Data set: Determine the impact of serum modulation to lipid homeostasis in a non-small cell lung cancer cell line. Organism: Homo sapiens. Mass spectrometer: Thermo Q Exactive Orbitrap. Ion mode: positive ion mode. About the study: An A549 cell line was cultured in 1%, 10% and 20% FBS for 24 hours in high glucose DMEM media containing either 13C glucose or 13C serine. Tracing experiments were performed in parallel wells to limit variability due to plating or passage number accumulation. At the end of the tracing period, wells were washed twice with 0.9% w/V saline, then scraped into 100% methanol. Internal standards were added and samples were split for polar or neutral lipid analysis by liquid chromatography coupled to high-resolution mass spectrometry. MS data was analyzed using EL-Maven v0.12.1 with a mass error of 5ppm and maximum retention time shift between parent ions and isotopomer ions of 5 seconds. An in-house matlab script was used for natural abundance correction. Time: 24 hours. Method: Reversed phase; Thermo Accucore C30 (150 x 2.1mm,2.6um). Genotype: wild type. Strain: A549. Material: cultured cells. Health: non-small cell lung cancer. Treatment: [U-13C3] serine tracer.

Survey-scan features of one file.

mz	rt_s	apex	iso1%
753.724	1563	8.9e4	57
730.648	1564	3.3e5	55
654.617	1565	1.0e5	-
888.837	1566	8.3e4	67
739.578	1566	8.1e4	-
953.793	1566	1.2e5	-
723.604	1567	4.2e5	55
985.898	1567	4.0e5	39
1280.350	1567	9.1e4	-
956.865	1567	8.1e4	-
698.592	1568	1.6e5	-
984.895	1569	5.7e5	-
927.777	1569	2.6e5	67
694.640	1569	2.3e5	-
605.550	1569	1.3e5	-
836.238	1569	9.2e4	-
541.291	1570	1.4e5	-
453.238	1570	8.9e4	-
460.275	1572	9.1e4	-
901.762	1574	1.8e5	65
850.822	1574	1.0e5	-
749.620	1574	2.2e5	-
579.534	1574	1.8e5	-
607.566	1574	1.0e5	-
384.193	1574	8.8e4	-
628.601	1576	8.2e4	-
750.623	1577	1.4e5	-
938.853	1577	9.6e4	59
659.573	1579	2.0e5	53
914.852	1579	9.5e4	84
526.500	1581	1.2e5	-
972.894	1582	3.4e5	64
630.622	1582	8.3e4	-
824.805	1583	1.0e5	56
680.633	1584	2.8e5	45
1010.909	1584	2.7e5	72
789.852	1584	1.0e5	64
946.879	1585	6.0e5	58
798.712	1586	1.5e5	56
775.635	1587	4.4e5	63
